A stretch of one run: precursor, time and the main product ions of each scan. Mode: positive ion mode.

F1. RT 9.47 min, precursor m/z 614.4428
| m/z | rel. int. |
|---|---|
| 83.0514 | 5 |
| 89.0611 | 6 |
| 109.0951 | 6 |
| 123.0797 | 5 |
| 133.0996 | 9 |
| 141.0971 | 12 |
| 145.0999 | 5 |
| 149.1352 | 6 |
| 167.0620 | 5 |
| 190.1656 | 5 |
| 251.0750 | 7 |
| 251.1878 | 8 |
| 275.9963 | 5 |
| 276.1977 | 5 |
| 281.0783 | 6 |
| 281.1054 | 7 |
| 310.0701 | 7 |
| 340.1180 | 12 |
| 404.2027 | 6 |
| 435.3226 | 6 |
| 461.2071 | 5 |
| 491.0081 | 5 |
| 522.9484 | 6 |
| 568.8375 | 5 |
| 570.0917 | 8 |
| 597.4158 | 5 |
| 600.7888 | 5 |
| 614.4400 | 100 |

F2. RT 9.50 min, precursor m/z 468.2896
| m/z | rel. int. |
|---|---|
| 142.0785 | 4 |
| 181.0886 | 12 |
| 184.1106 | 18 |
| 194.0951 | 5 |
| 196.1123 | 55 |
| 207.1139 | 4 |
| 217.0496 | 4 |
| 222.1251 | 5 |
| 230.0941 | 4 |
| 237.1520 | 6 |
| 248.1411 | 4 |
| 250.1596 | 6 |
| 250.9961 | 4 |
| 252.1451 | 15 |
| 252.1746 | 100 |
| 253.1475 | 5 |
| 253.1785 | 30 |
| 289.1502 | 5 |
| 291.1195 | 4 |
| 294.0583 | 4 |
| 296.1975 | 4 |
| 317.1505 | 5 |
| 321.2326 | 4 |
| 327.1025 | 4 |
| 339.0431 | 4 |
| 412.2230 | 28 |
| 423.2590 | 4 |
| 468.2914 | 51 |

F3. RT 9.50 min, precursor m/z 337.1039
| m/z | rel. int. |
|---|---|
| 105.9871 | 9 |
| 118.8697 | 9 |
| 185.0103 | 8 |
| 204.0544 | 15 |
| 213.0542 | 11 |
| 228.8390 | 12 |
| 244.0887 | 17 |
| 285.8997 | 10 |
| 287.1181 | 9 |
| 292.9750 | 11 |
| 315.1374 | 16 |
| 315.9874 | 8 |
| 321.1273 | 7 |
| 326.9136 | 5 |
| 329.8861 | 5 |
| 333.0820 | 9 |
| 334.0312 | 8 |
| 335.2191 | 8 |
| 335.2477 | 6 |
| 337.1057 | 100 |

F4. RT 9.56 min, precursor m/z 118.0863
| m/z | rel. int. |
|---|---|
| 76.9274 | 6 |
| 118.0861 | 100 |

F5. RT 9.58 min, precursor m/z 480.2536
| m/z | rel. int. |
|---|---|
| 181.0876 | 15 |
| 182.0967 | 5 |
| 184.1147 | 7 |
| 185.1189 | 5 |
| 191.2002 | 3 |
| 194.0892 | 4 |
| 196.1127 | 35 |
| 197.1180 | 3 |
| 213.0535 | 13 |
| 214.0595 | 5 |
| 236.1388 | 4 |
| 251.0481 | 4 |
| 251.0684 | 6 |
| 252.1743 | 100 |
| 253.0844 | 4 |
| 253.1771 | 16 |
| 267.0902 | 4 |
| 302.0825 | 9 |
| 318.2211 | 13 |
| 342.1150 | 3 |
| 368.1239 | 7 |
| 369.0381 | 3 |
| 369.1371 | 3 |
| 424.1919 | 52 |
| 425.1873 | 13 |
| 472.5185 | 4 |
| 477.3166 | 5 |
| 480.2522 | 41 |

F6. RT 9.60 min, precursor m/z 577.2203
| m/z | rel. int. |
|---|---|
| 184.8855 | 4 |
| 213.0526 | 4 |
| 235.1389 | 6 |
| 239.1622 | 3 |
| 244.1680 | 3 |
| 250.1487 | 7 |
| 263.8863 | 3 |
| 265.0828 | 13 |
| 285.8360 | 5 |
| 286.8893 | 4 |
| 301.9176 | 4 |
| 335.1255 | 23 |
| 381.4283 | 3 |
| 383.2290 | 7 |
| 405.7734 | 4 |
| 413.6926 | 4 |
| 473.2909 | 4 |
| 494.2278 | 4 |
| 499.2292 | 5 |
| 531.1382 | 4 |
| 532.6367 | 4 |
| 544.6929 | 6 |
| 550.8163 | 7 |
| 574.2737 | 5 |
| 574.3098 | 4 |
| 574.7216 | 5 |
| 575.5205 | 5 |
| 577.2142 | 100 |

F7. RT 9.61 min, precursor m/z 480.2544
| m/z | rel. int. |
|---|---|
| 148.1158 | 9 |
| 168.0803 | 18 |
| 181.0903 | 15 |
| 183.1040 | 12 |
| 184.1140 | 11 |
| 185.1116 | 9 |
| 196.1127 | 55 |
| 197.1142 | 14 |
| 198.1242 | 15 |
| 200.1145 | 12 |
| 213.0560 | 14 |
| 215.0705 | 12 |
| 226.1589 | 12 |
| 252.1745 | 98 |
| 253.0892 | 9 |
| 253.1765 | 33 |
| 290.0928 | 9 |
| 302.0783 | 14 |
| 304.0755 | 8 |
| 310.1119 | 8 |
| 318.2112 | 10 |
| 356.1348 | 9 |
| 367.1178 | 9 |
| 392.2046 | 9 |
| 422.8973 | 9 |
| 424.1893 | 100 |
| 425.2020 | 16 |
| 478.2469 | 20 |

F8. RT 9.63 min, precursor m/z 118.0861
| m/z | rel. int. |
|---|---|
| 94.9461 | 8 |
| 118.0863 | 100 |

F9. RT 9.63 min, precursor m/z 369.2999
| m/z | rel. int. |
|---|---|
| 97.1001 | 7 |
| 175.0311 | 3 |
| 182.0827 | 5 |
| 197.1109 | 5 |
| 205.0936 | 5 |
| 208.1139 | 7 |
| 214.8460 | 5 |
| 221.1496 | 5 |
| 229.1116 | 5 |
| 246.8575 | 5 |
| 248.8715 | 4 |
| 267.1651 | 5 |
| 286.1158 | 4 |
| 318.0958 | 7 |
| 323.9760 | 7 |
| 340.1059 | 7 |
| 343.0052 | 6 |
| 344.8751 | 5 |
| 349.7201 | 7 |
| 367.2212 | 4 |
| 369.3006 | 100 |

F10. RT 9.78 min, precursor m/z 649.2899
| m/z | rel. int. |
|---|---|
| 119.0854 | 4 |
| 156.0656 | 5 |
| 251.1032 | 4 |
| 264.1451 | 5 |
| 265.1413 | 7 |
| 266.1548 | 4 |
| 280.1693 | 9 |
| 281.1742 | 6 |
| 282.0790 | 5 |
| 298.0671 | 6 |
| 309.0680 | 5 |
| 310.0702 | 7 |
| 310.1052 | 17 |
| 322.0817 | 4 |
| 322.1077 | 5 |
| 324.0878 | 6 |
| 338.0978 | 16 |
| 339.1089 | 6 |
| 340.1176 | 27 |
| 390.1009 | 10 |
| 420.1497 | 16 |
| 421.1471 | 10 |
| 466.1867 | 12 |
| 467.1889 | 4 |
| 603.2474 | 4 |
| 629.8430 | 5 |
| 647.2288 | 4 |
| 649.2920 | 100 |

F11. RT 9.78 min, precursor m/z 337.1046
| m/z | rel. int. |
|---|---|
| 112.1231 | 6 |
| 123.0795 | 6 |
| 165.1602 | 7 |
| 185.1322 | 4 |
| 193.0174 | 7 |
| 196.0886 | 8 |
| 202.0029 | 4 |
| 202.2500 | 8 |
| 227.0656 | 13 |
| 248.1364 | 9 |
| 284.9722 | 5 |
| 288.0674 | 8 |
| 290.8834 | 4 |
| 290.8990 | 7 |
| 295.9040 | 12 |
| 308.0851 | 10 |
| 310.1018 | 6 |
| 316.3717 | 9 |
| 317.2465 | 17 |
| 335.1862 | 5 |
| 335.2640 | 16 |
| 335.3512 | 6 |
| 337.1058 | 100 |

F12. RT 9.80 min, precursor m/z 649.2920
| m/z | rel. int. |
|---|---|
| 167.0728 | 3 |
| 181.0869 | 3 |
| 184.1161 | 3 |
| 196.1124 | 8 |
| 236.1536 | 3 |
| 265.1506 | 3 |
| 266.1544 | 7 |
| 280.1700 | 8 |
| 284.0522 | 3 |
| 298.0761 | 3 |
| 309.1197 | 3 |
| 310.0738 | 4 |
| 310.1086 | 11 |
| 311.1095 | 3 |
| 323.0801 | 3 |
| 324.0884 | 4 |
| 325.0896 | 3 |
| 337.1080 | 5 |
| 338.1039 | 22 |
| 340.1173 | 22 |
| 341.1148 | 4 |
| 420.1436 | 15 |
| 421.1461 | 4 |
| 603.2433 | 6 |
| 603.2764 | 3 |
| 604.2680 | 5 |
| 647.2678 | 3 |
| 649.2914 | 100 |

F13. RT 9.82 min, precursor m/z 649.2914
| m/z | rel. int. |
|---|---|
| 81.0691 | 9 |
| 105.0310 | 7 |
| 209.1259 | 7 |
| 211.7761 | 7 |
| 216.1006 | 7 |
| 236.1438 | 7 |
| 280.1668 | 16 |
| 281.1718 | 6 |
| 292.0110 | 8 |
| 303.0132 | 7 |
| 310.0727 | 6 |
| 310.1112 | 10 |
| 310.1815 | 11 |
| 310.8636 | 7 |
| 311.1822 | 6 |
| 322.1082 | 6 |
| 338.1001 | 54 |
| 340.1078 | 14 |
| 341.1305 | 10 |
| 367.2265 | 8 |
| 390.0959 | 7 |
| 397.2039 | 9 |
| 420.1455 | 30 |
| 503.1949 | 6 |
| 513.2867 | 6 |
| 531.4073 | 6 |
| 603.2471 | 28 |
| 649.2885 | 100 |

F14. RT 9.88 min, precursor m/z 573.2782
| m/z | rel. int. |
|---|---|
| 123.1186 | 3 |
| 177.0449 | 4 |
| 196.1137 | 9 |
| 210.1286 | 4 |
| 220.1116 | 9 |
| 234.1115 | 4 |
| 235.1331 | 10 |
| 236.1430 | 6 |
| 245.1482 | 4 |
| 246.9486 | 3 |
| 250.1573 | 100 |
| 251.1616 | 5 |
| 252.9739 | 4 |
| 285.0589 | 4 |
| 294.0891 | 7 |
| 306.1210 | 3 |
| 324.1219 | 18 |
| 325.1273 | 7 |
| 355.8731 | 4 |
| 381.2109 | 5 |
| 397.2047 | 3 |
| 411.9140 | 4 |
| 412.2483 | 5 |
| 514.1334 | 3 |
| 527.9906 | 4 |
| 538.4382 | 3 |
| 546.2198 | 4 |
| 573.2805 | 12 |

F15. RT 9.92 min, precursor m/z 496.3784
| m/z | rel. int. |
|---|---|
| 82.0767 | 4 |
| 107.0754 | 4 |
| 123.0947 | 4 |
| 133.0647 | 3 |
| 149.1299 | 4 |
| 159.1158 | 7 |
| 173.1275 | 5 |
| 176.1509 | 4 |
| 184.8849 | 3 |
| 186.1438 | 4 |
| 187.1517 | 5 |
| 189.1430 | 4 |
| 196.1176 | 4 |
| 199.1406 | 3 |
| 210.9347 | 5 |
| 216.1725 | 3 |
| 223.1601 | 4 |
| 241.1625 | 4 |
| 251.1633 | 3 |
| 266.1602 | 5 |
| 269.9860 | 6 |
| 283.2053 | 10 |
| 285.1196 | 3 |
| 331.7207 | 4 |
| 412.3335 | 3 |
| 423.9531 | 3 |
| 488.6971 | 4 |
| 496.3808 | 100 |

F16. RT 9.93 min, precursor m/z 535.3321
| m/z | rel. int. |
|---|---|
| 168.0802 | 4 |
| 180.0814 | 2 |
| 181.0886 | 7 |
| 184.1140 | 3 |
| 196.1119 | 21 |
| 250.1570 | 3 |
| 252.1749 | 100 |
| 253.1763 | 16 |
| 447.2758 | 2 |
| 535.3306 | 5 |

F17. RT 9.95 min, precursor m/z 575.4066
| m/z | rel. int. |
|---|---|
| 86.0976 | 100 |
| 182.0967 | 11 |
| 184.0988 | 11 |
| 199.1154 | 11 |
| 199.1801 | 23 |
| 211.1476 | 20 |
| 227.1756 | 20 |
| 233.1613 | 13 |
| 250.1606 | 51 |
| 252.1768 | 46 |
| 266.1524 | 10 |
| 294.0844 | 10 |
| 317.2044 | 13 |
| 322.2428 | 11 |
| 324.2238 | 13 |
| 325.1175 | 13 |
| 340.2549 | 16 |
| 345.2373 | 14 |
| 381.1846 | 10 |
| 414.2775 | 11 |
| 462.3229 | 16 |
| 462.8345 | 14 |
| 471.3062 | 12 |
| 518.8649 | 40 |
| 519.3492 | 16 |
| 555.9856 | 10 |
| 572.3401 | 11 |
| 573.4391 | 10 |

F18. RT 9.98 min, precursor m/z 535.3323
| m/z | rel. int. |
|---|---|
| 181.0889 | 5 |
| 196.1126 | 15 |
| 252.1749 | 100 |
| 253.1789 | 18 |
| 447.2795 | 4 |
| 535.3340 | 8 |

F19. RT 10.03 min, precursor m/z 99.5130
| m/z | rel. int. |
|---|---|
| 88.0078 | 39 |
| 95.0763 | 25 |
| 96.0126 | 28 |
| 97.0105 | 100 |

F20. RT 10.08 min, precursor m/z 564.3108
| m/z | rel. int. |
|---|---|
| 135.0432 | 12 |
| 173.1014 | 10 |
| 183.1050 | 13 |
| 187.1114 | 12 |
| 194.0993 | 16 |
| 196.1133 | 11 |
| 199.0770 | 10 |
| 202.0559 | 11 |
| 208.0975 | 11 |
| 218.0936 | 10 |
| 227.0478 | 10 |
| 236.1042 | 12 |
| 243.0575 | 10 |
| 257.0798 | 10 |
| 271.0915 | 22 |
| 273.1615 | 20 |
| 283.2694 | 10 |
| 287.1284 | 14 |
| 297.1187 | 11 |
| 302.9333 | 10 |
| 313.1413 | 90 |
| 314.1482 | 32 |
| 427.1663 | 11 |
| 438.1967 | 10 |
| 496.2539 | 15 |
| 541.2953 | 18 |
| 562.4058 | 11 |
| 564.3123 | 100 |

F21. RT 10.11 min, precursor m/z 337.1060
| m/z | rel. int. |
|---|---|
| 107.0876 | 8 |
| 116.9702 | 12 |
| 121.0628 | 8 |
| 125.0381 | 5 |
| 139.9823 | 7 |
| 143.0863 | 6 |
| 149.1313 | 6 |
| 155.0854 | 9 |
| 173.0970 | 13 |
| 184.8926 | 6 |
| 192.9980 | 9 |
| 215.1772 | 7 |
| 218.1582 | 9 |
| 237.1258 | 7 |
| 242.1814 | 6 |
| 265.1440 | 6 |
| 265.1676 | 9 |
| 269.8238 | 7 |
| 294.2270 | 10 |
| 306.8857 | 15 |
| 308.1003 | 7 |
| 312.7424 | 6 |
| 312.8834 | 6 |
| 315.0193 | 8 |
| 333.1854 | 7 |
| 334.8762 | 11 |
| 335.2539 | 36 |
| 337.1011 | 100 |

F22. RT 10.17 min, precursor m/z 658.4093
| m/z | rel. int. |
|---|---|
| 101.0554 | 6 |
| 175.0403 | 8 |
| 181.0855 | 8 |
| 184.1035 | 7 |
| 196.1098 | 39 |
| 210.9556 | 6 |
| 233.1167 | 10 |
| 240.1612 | 8 |
| 266.1549 | 18 |
| 284.1804 | 8 |
| 285.1693 | 7 |
| 302.0633 | 7 |
| 306.1127 | 9 |
| 306.1468 | 38 |
| 307.1483 | 23 |
| 323.1144 | 6 |
| 375.0665 | 9 |
| 375.2490 | 59 |
| 376.2610 | 15 |
| 395.1518 | 6 |
| 403.2766 | 6 |
| 446.2562 | 8 |
| 561.8212 | 6 |
| 620.4223 | 11 |
| 623.3364 | 7 |
| 655.2854 | 10 |
| 656.6112 | 6 |
| 658.4134 | 100 |

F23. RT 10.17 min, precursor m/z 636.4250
| m/z | rel. int. |
|---|---|
| 159.0193 | 4 |
| 168.0800 | 8 |
| 180.0785 | 5 |
| 181.0891 | 27 |
| 182.0923 | 8 |
| 183.1042 | 8 |
| 184.1124 | 6 |
| 196.1123 | 82 |
| 197.1144 | 11 |
| 209.0840 | 4 |
| 210.1289 | 12 |
| 223.1361 | 4 |
| 224.1092 | 14 |
| 226.1255 | 10 |
| 227.1213 | 7 |
| 233.1147 | 6 |
| 234.1206 | 4 |
| 238.1595 | 22 |
| 239.1647 | 6 |
| 248.1449 | 16 |
| 266.1196 | 7 |
| 266.1541 | 100 |
| 267.1531 | 15 |
| 284.1623 | 74 |
| 285.1685 | 7 |
| 561.3748 | 5 |
| 619.4293 | 4 |
| 636.4276 | 18 |

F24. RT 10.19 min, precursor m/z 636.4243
| m/z | rel. int. |
|---|---|
| 165.0688 | 9 |
| 168.0840 | 16 |
| 176.9157 | 9 |
| 180.0796 | 12 |
| 181.0890 | 22 |
| 183.0332 | 8 |
| 184.1089 | 12 |
| 185.1180 | 9 |
| 195.1046 | 12 |
| 196.1125 | 100 |
| 198.1249 | 8 |
| 209.1200 | 9 |
| 236.1303 | 10 |
| 238.1617 | 24 |
| 250.1618 | 9 |
| 266.1537 | 100 |
| 267.1561 | 36 |
| 268.1567 | 11 |
| 271.8041 | 9 |
| 284.0422 | 10 |
| 284.1642 | 52 |
| 285.1876 | 9 |
| 328.0506 | 9 |
| 391.0419 | 12 |
| 533.2121 | 8 |
| 560.3750 | 15 |
| 620.3217 | 10 |
| 636.4221 | 13 |

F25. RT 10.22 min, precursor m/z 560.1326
| m/z | rel. int. |
|---|---|
| 223.0652 | 9 |
| 225.0457 | 7 |
| 227.0422 | 2 |
| 228.0404 | 2 |
| 239.9989 | 2 |
| 245.0249 | 2 |
| 267.0009 | 2 |
| 285.0314 | 2 |
| 286.0128 | 2 |
| 286.9972 | 2 |
| 288.0034 | 4 |
| 298.0880 | 2 |
| 299.0798 | 3 |
| 300.0952 | 4 |
| 302.0638 | 2 |
| 357.0640 | 4 |
| 358.0766 | 6 |
| 359.0613 | 2 |
| 372.1032 | 6 |
| 373.0919 | 8 |
| 374.1025 | 8 |
| 375.0948 | 2 |
| 460.4122 | 2 |
| 472.4952 | 2 |
| 551.2145 | 2 |
| 557.2585 | 2 |
| 557.9719 | 2 |
| 560.1343 | 100 |

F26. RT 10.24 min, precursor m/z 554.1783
| m/z | rel. int. |
|---|---|
| 209.0120 | 11 |
| 223.0640 | 65 |
| 224.0658 | 25 |
| 225.0428 | 100 |
| 226.0380 | 23 |
| 227.0382 | 12 |
| 266.9980 | 22 |
| 268.9771 | 15 |
| 269.0059 | 8 |
| 281.0497 | 16 |
| 281.2727 | 9 |
| 283.0435 | 13 |
| 285.0100 | 66 |
| 286.0086 | 9 |
| 297.0824 | 10 |
| 299.0595 | 42 |
| 300.0603 | 28 |
| 341.2430 | 7 |
| 355.0284 | 8 |
| 355.0708 | 79 |
| 356.0721 | 27 |
| 357.0685 | 10 |
| 359.0287 | 8 |
| 371.0991 | 95 |
| 372.1028 | 46 |
| 373.0877 | 16 |
| 374.0901 | 10 |
| 537.9745 | 9 |

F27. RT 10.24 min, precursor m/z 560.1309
| m/z | rel. int. |
|---|---|
| 127.1097 | 14 |
| 198.1268 | 13 |
| 224.0715 | 13 |
| 225.0070 | 15 |
| 225.0416 | 13 |
| 227.0470 | 41 |
| 249.0142 | 16 |
| 288.0161 | 15 |
| 300.0698 | 13 |
| 340.9746 | 11 |
| 356.0334 | 11 |
| 357.0620 | 26 |
| 373.0964 | 20 |
| 374.1245 | 20 |
| 378.2987 | 32 |
| 381.2039 | 17 |
| 383.0298 | 11 |
| 390.1526 | 14 |
| 425.1371 | 19 |
| 439.9630 | 11 |
| 471.1097 | 12 |
| 498.2706 | 13 |
| 512.6953 | 14 |
| 553.1769 | 13 |
| 555.1716 | 11 |
| 557.4407 | 16 |
| 558.3334 | 13 |
| 560.1254 | 100 |

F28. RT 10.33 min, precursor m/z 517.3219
| m/z | rel. int. |
|---|---|
| 167.0665 | 3 |
| 169.0116 | 3 |
| 181.0945 | 3 |
| 196.1126 | 3 |
| 204.0814 | 8 |
| 220.1101 | 3 |
| 233.1212 | 3 |
| 234.1280 | 16 |
| 235.1333 | 21 |
| 236.1459 | 3 |
| 238.1519 | 3 |
| 238.9204 | 4 |
| 250.1614 | 100 |
| 250.2013 | 3 |
| 251.1601 | 19 |
| 252.1678 | 3 |
| 258.9260 | 3 |
| 259.0916 | 6 |
| 284.1398 | 5 |
| 296.1270 | 6 |
| 347.8189 | 4 |
| 349.0516 | 3 |
| 365.2759 | 3 |
| 413.2339 | 4 |
| 424.7737 | 3 |
| 441.1604 | 4 |
| 486.7173 | 4 |
| 515.2845 | 3 |

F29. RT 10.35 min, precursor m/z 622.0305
| m/z | rel. int. |
|---|---|
| 93.0721 | 13 |
| 131.0485 | 8 |
| 149.9550 | 10 |
| 189.0536 | 11 |
| 224.1018 | 14 |
| 234.9117 | 8 |
| 248.9188 | 10 |
| 248.9771 | 8 |
| 267.9383 | 7 |
| 268.9168 | 7 |
| 273.0678 | 10 |
| 288.9311 | 9 |
| 293.1121 | 13 |
| 332.9494 | 14 |
| 338.1091 | 13 |
| 379.3005 | 10 |
| 381.2982 | 16 |
| 400.3961 | 14 |
| 443.1090 | 21 |
| 475.9938 | 8 |
| 490.9058 | 13 |
| 540.0507 | 9 |
| 556.9511 | 8 |
| 572.7343 | 8 |
| 584.4046 | 8 |
| 614.2087 | 13 |
| 618.4081 | 9 |
| 622.0273 | 100 |

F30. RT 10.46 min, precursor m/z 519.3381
| m/z | rel. int. |
|---|---|
| 130.1648 | 3 |
| 145.0695 | 3 |
| 181.0892 | 10 |
| 196.1139 | 20 |
| 197.1158 | 3 |
| 246.1325 | 3 |
| 250.1515 | 5 |
| 252.0260 | 3 |
| 252.0986 | 3 |
| 252.1748 | 100 |
| 252.2263 | 4 |
| 253.1796 | 24 |
| 267.0901 | 3 |
| 268.1665 | 4 |
| 270.3275 | 4 |
| 298.0901 | 3 |
| 333.0067 | 3 |
| 380.8456 | 3 |
| 386.1557 | 3 |
| 395.1217 | 3 |
| 403.7639 | 3 |
| 453.7543 | 3 |
| 473.3607 | 3 |
| 483.3656 | 4 |
| 493.3138 | 3 |
| 501.3293 | 3 |
| 517.1720 | 3 |
| 519.3443 | 4 |

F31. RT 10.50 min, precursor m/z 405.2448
| m/z | rel. int. |
|---|---|
| 117.9622 | 4 |
| 175.0797 | 4 |
| 184.0861 | 4 |
| 185.0963 | 8 |
| 197.0777 | 4 |
| 220.8853 | 3 |
| 225.0922 | 3 |
| 227.0726 | 6 |
| 228.0837 | 4 |
| 242.1036 | 5 |
| 243.1011 | 45 |
| 243.1655 | 4 |
| 244.1089 | 4 |
| 263.0743 | 3 |
| 296.8598 | 4 |
| 318.8549 | 4 |
| 333.1026 | 3 |
| 335.1215 | 5 |
| 342.3327 | 3 |
| 345.7952 | 5 |
| 354.1331 | 3 |
| 373.2169 | 6 |
| 383.8422 | 3 |
| 385.1056 | 4 |
| 387.3068 | 4 |
| 402.6845 | 4 |
| 403.2566 | 5 |
| 405.2434 | 100 |

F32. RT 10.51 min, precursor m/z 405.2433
| m/z | rel. int. |
|---|---|
| 82.9500 | 3 |
| 123.0502 | 3 |
| 151.0255 | 3 |
| 161.0548 | 3 |
| 187.0450 | 2 |
| 189.0484 | 2 |
| 194.8850 | 2 |
| 197.0585 | 4 |
| 198.0712 | 3 |
| 203.0696 | 3 |
| 213.2087 | 3 |
| 220.9081 | 3 |
| 223.0817 | 3 |
| 227.0711 | 9 |
| 229.0028 | 2 |
| 238.9263 | 2 |
| 239.0592 | 2 |
| 243.0620 | 2 |
| 243.1023 | 36 |
| 244.1055 | 6 |
| 245.9895 | 2 |
| 252.1017 | 2 |
| 253.0306 | 3 |
| 259.1330 | 2 |
| 281.1184 | 2 |
| 343.1725 | 2 |
| 357.1713 | 4 |
| 405.2423 | 100 |

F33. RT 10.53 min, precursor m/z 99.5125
| m/z | rel. int. |
|---|---|
| 79.0003 | 57 |
| 97.0087 | 100 |

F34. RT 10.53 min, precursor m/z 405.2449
| m/z | rel. int. |
|---|---|
| 114.0811 | 3 |
| 182.0069 | 2 |
| 183.0779 | 4 |
| 196.0495 | 2 |
| 199.0704 | 2 |
| 210.2062 | 5 |
| 211.0789 | 3 |
| 212.0822 | 3 |
| 218.1042 | 3 |
| 225.0962 | 3 |
| 227.0705 | 7 |
| 241.0907 | 2 |
| 243.1037 | 27 |
| 244.1056 | 3 |
| 245.0838 | 2 |
| 264.8396 | 3 |
| 275.1090 | 3 |
| 290.8102 | 3 |
| 294.8511 | 2 |
| 299.1049 | 3 |
| 313.7098 | 2 |
| 320.2135 | 3 |
| 347.2098 | 2 |
| 369.0025 | 3 |
| 371.0690 | 2 |
| 373.2086 | 2 |
| 392.8136 | 3 |
| 405.2432 | 100 |

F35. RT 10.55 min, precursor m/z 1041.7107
| m/z | rel. int. |
|---|---|
| 174.1326 | 16 |
| 185.1307 | 23 |
| 186.1044 | 14 |
| 257.1905 | 52 |
| 269.1591 | 16 |
| 273.1861 | 36 |
| 275.2010 | 80 |
| 276.2085 | 34 |
| 285.0216 | 16 |
| 291.1949 | 29 |
| 293.2167 | 61 |
| 365.2162 | 31 |
| 379.3991 | 46 |
| 380.3929 | 25 |
| 383.2227 | 53 |
| 384.2244 | 18 |
| 401.2371 | 97 |
| 419.2515 | 82 |
| 420.2414 | 29 |
| 707.5095 | 17 |
| 825.5743 | 16 |
| 825.6352 | 15 |
| 843.6367 | 100 |
| 844.6402 | 31 |
| 845.6356 | 27 |
| 861.6504 | 70 |
| 862.6575 | 30 |
| 925.2675 | 17 |

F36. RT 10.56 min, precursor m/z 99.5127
| m/z | rel. int. |
|---|---|
| 74.9366 | 11 |
| 83.0862 | 10 |
| 89.9371 | 5 |
| 96.0058 | 12 |
| 97.0104 | 100 |
| 97.0305 | 10 |

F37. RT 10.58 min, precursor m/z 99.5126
| m/z | rel. int. |
|---|---|
| 97.0112 | 100 |
| 98.0110 | 30 |

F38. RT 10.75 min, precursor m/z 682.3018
| m/z | rel. int. |
|---|---|
| 107.9633 | 6 |
| 117.0955 | 8 |
| 139.0713 | 8 |
| 163.1499 | 8 |
| 184.8879 | 6 |
| 187.0484 | 11 |
| 209.9153 | 7 |
| 230.9931 | 6 |
| 255.0921 | 6 |
| 269.0816 | 6 |
| 271.0990 | 8 |
| 287.0836 | 13 |
| 297.1184 | 14 |
| 298.0752 | 8 |
| 300.0904 | 9 |
| 302.1018 | 30 |
| 313.1456 | 10 |
| 325.2184 | 8 |
| 383.3743 | 8 |
| 511.6820 | 11 |
| 522.7135 | 8 |
| 529.6830 | 7 |
| 554.6393 | 6 |
| 582.1643 | 7 |
| 613.2363 | 8 |
| 651.5217 | 7 |
| 656.0262 | 7 |
| 682.2938 | 100 |

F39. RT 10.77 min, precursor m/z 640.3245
| m/z | rel. int. |
|---|---|
| 81.0711 | 13 |
| 107.0841 | 7 |
| 121.0235 | 8 |
| 150.0599 | 10 |
| 159.0474 | 8 |
| 166.0508 | 38 |
| 203.0738 | 31 |
| 204.0835 | 9 |
| 206.1604 | 9 |
| 211.0511 | 10 |
| 234.1096 | 11 |
| 245.0660 | 8 |
| 262.1075 | 8 |
| 266.1603 | 7 |
| 281.0834 | 10 |
| 295.1696 | 11 |
| 350.8795 | 12 |
| 386.2302 | 8 |
| 396.2552 | 53 |
| 397.2611 | 14 |
| 429.2350 | 8 |
| 459.2789 | 8 |
| 484.7706 | 9 |
| 569.6465 | 7 |
| 579.3675 | 7 |
| 593.4632 | 9 |
| 637.3880 | 7 |
| 640.3288 | 100 |

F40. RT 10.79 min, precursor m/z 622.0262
| m/z | rel. int. |
|---|---|
| 158.9934 | 8 |
| 162.9059 | 5 |
| 219.9803 | 6 |
| 227.1228 | 7 |
| 245.9347 | 6 |
| 246.9374 | 6 |
| 247.9269 | 9 |
| 248.0086 | 7 |
| 274.9348 | 7 |
| 285.9523 | 6 |
| 329.9624 | 6 |
| 333.9413 | 5 |
| 337.1193 | 10 |
| 345.2359 | 8 |
| 351.9294 | 5 |
| 370.9511 | 7 |
| 389.1909 | 6 |
| 402.9884 | 7 |
| 413.9604 | 5 |
| 422.7190 | 7 |
| 431.9724 | 7 |
| 475.5255 | 5 |
| 539.9570 | 7 |
| 541.5641 | 6 |
| 578.7758 | 6 |
| 584.7138 | 6 |
| 598.2247 | 6 |
| 622.0280 | 100 |

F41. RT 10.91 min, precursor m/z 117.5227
| m/z | rel. int. |
|---|---|
| 94.9430 | 100 |
| 115.5267 | 74 |

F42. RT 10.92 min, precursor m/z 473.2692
| m/z | rel. int. |
|---|---|
| 93.0664 | 3 |
| 95.0151 | 4 |
| 146.1065 | 2 |
| 168.9176 | 3 |
| 177.0235 | 3 |
| 187.1060 | 3 |
| 190.9024 | 3 |
| 201.0438 | 3 |
| 203.0340 | 6 |
| 215.0354 | 2 |
| 229.0814 | 7 |
| 243.0673 | 3 |
| 243.0875 | 3 |
| 245.2163 | 3 |
| 254.0905 | 5 |
| 257.0483 | 3 |
| 257.0833 | 12 |
| 258.0821 | 3 |
| 259.0951 | 12 |
| 271.0964 | 14 |
| 313.1427 | 100 |
| 314.0801 | 3 |
| 314.1490 | 9 |
| 351.1473 | 3 |
| 377.7639 | 3 |
| 417.2033 | 13 |
| 452.7829 | 4 |
| 473.2683 | 34 |

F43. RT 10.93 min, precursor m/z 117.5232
| m/z | rel. int. |
|---|---|
| 92.9476 | 71 |
| 94.9438 | 65 |
| 107.0218 | 100 |

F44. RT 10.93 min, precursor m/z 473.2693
| m/z | rel. int. |
|---|---|
| 173.0630 | 3 |
| 175.0344 | 3 |
| 187.0357 | 5 |
| 203.0337 | 4 |
| 205.0638 | 3 |
| 209.0554 | 3 |
| 215.0347 | 4 |
| 229.0424 | 5 |
| 229.0864 | 5 |
| 245.0780 | 3 |
| 257.0823 | 10 |
| 258.0874 | 4 |
| 259.0988 | 8 |
| 269.0851 | 3 |
| 271.1011 | 14 |
| 271.1412 | 3 |
| 273.1288 | 3 |
| 283.0955 | 3 |
| 287.1220 | 5 |
| 311.0833 | 3 |
| 313.1066 | 5 |
| 313.1435 | 100 |
| 314.1479 | 23 |
| 333.1034 | 5 |
| 416.8766 | 4 |
| 417.2042 | 20 |
| 418.2061 | 6 |
| 473.2688 | 67 |

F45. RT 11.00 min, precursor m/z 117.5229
| m/z | rel. int. |
|---|---|
| 76.9332 | 100 |
| 93.9479 | 42 |
| 94.9439 | 67 |
| 98.9613 | 58 |
| 107.0203 | 46 |
| 111.9614 | 56 |

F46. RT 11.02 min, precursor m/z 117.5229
| m/z | rel. int. |
|---|---|
| 75.9109 | 92 |
| 93.9448 | 100 |

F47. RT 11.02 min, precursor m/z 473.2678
| m/z | rel. int. |
|---|---|
| 80.9389 | 4 |
| 127.0875 | 5 |
| 131.0848 | 4 |
| 144.0537 | 4 |
| 186.0058 | 5 |
| 195.0839 | 4 |
| 207.1099 | 6 |
| 215.0350 | 5 |
| 217.0507 | 5 |
| 225.0941 | 4 |
| 229.0474 | 8 |
| 229.0871 | 8 |
| 245.0813 | 5 |
| 257.0825 | 18 |
| 258.0813 | 5 |
| 259.0987 | 11 |
| 260.0920 | 9 |
| 271.0617 | 4 |
| 271.1000 | 6 |
| 313.1079 | 10 |
| 313.1429 | 100 |
| 314.1526 | 21 |
| 325.0471 | 4 |
| 332.6905 | 6 |
| 341.0720 | 5 |
| 417.2000 | 10 |
| 432.0822 | 4 |
| 473.2701 | 41 |

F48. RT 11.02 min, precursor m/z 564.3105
| m/z | rel. int. |
|---|---|
| 173.0440 | 4 |
| 190.0061 | 4 |
| 193.0288 | 4 |
| 194.1026 | 4 |
| 201.1000 | 5 |
| 224.1152 | 6 |
| 227.1045 | 4 |
| 227.1438 | 4 |
| 229.0888 | 4 |
| 233.2069 | 4 |
| 236.1090 | 4 |
| 241.0694 | 4 |
| 243.0897 | 4 |
| 256.1044 | 4 |
| 273.1374 | 5 |
| 283.0148 | 5 |
| 311.1680 | 7 |
| 321.1396 | 4 |
| 325.1415 | 6 |
| 335.2071 | 4 |
| 339.1590 | 20 |
| 353.2133 | 7 |
| 380.2158 | 4 |
| 381.2036 | 100 |
| 382.2063 | 14 |
| 439.0796 | 5 |
| 561.2365 | 4 |
| 564.3095 | 53 |

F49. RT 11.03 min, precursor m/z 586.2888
| m/z | rel. int. |
|---|---|
| 125.1317 | 5 |
| 129.0036 | 8 |
| 219.0459 | 7 |
| 238.9139 | 7 |
| 251.1581 | 4 |
| 322.0749 | 5 |
| 329.9274 | 10 |
| 342.1866 | 4 |
| 351.0000 | 5 |
| 377.1609 | 4 |
| 380.0602 | 6 |
| 381.2095 | 4 |
| 382.4613 | 9 |
| 400.7790 | 5 |
| 403.1870 | 52 |
| 404.1833 | 12 |
| 405.2009 | 6 |
| 459.2023 | 5 |
| 519.1547 | 8 |
| 527.1343 | 8 |
| 537.9639 | 4 |
| 561.8102 | 5 |
| 569.1527 | 5 |
| 571.4546 | 10 |
| 574.1591 | 6 |
| 583.2031 | 5 |
| 583.9000 | 5 |
| 586.2917 | 100 |

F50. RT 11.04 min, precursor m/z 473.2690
| m/z | rel. int. |
|---|---|
| 93.0676 | 4 |
| 98.1029 | 4 |
| 131.0824 | 4 |
| 134.9783 | 4 |
| 143.0863 | 3 |
| 182.1056 | 3 |
| 193.0550 | 4 |
| 203.0367 | 6 |
| 215.0298 | 6 |
| 215.0743 | 4 |
| 229.0840 | 5 |
| 245.0772 | 4 |
| 257.0807 | 11 |
| 259.0964 | 6 |
| 266.2669 | 7 |
| 269.0944 | 5 |
| 271.0950 | 13 |
| 286.8794 | 4 |
| 313.1434 | 100 |
| 314.1471 | 15 |
| 316.1429 | 3 |
| 339.3495 | 5 |
| 365.2918 | 4 |
| 389.1728 | 4 |
| 417.2105 | 8 |
| 418.2071 | 9 |
| 467.7440 | 4 |
| 473.2661 | 40 |

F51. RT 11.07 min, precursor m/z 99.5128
| m/z | rel. int. |
|---|---|
| 84.9457 | 20 |
| 88.0050 | 40 |
| 93.9479 | 17 |
| 97.0113 | 100 |

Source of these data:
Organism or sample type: Citrus sinensis
Mass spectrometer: maXis 4G
Preparation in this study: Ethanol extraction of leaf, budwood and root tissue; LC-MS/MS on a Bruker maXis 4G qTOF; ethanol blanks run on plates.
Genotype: rootstock Swingle
Material: Roots
Disease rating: 2.5
Extract: ethanol
Setting: orchard grove
Strain: Valencia scion
Data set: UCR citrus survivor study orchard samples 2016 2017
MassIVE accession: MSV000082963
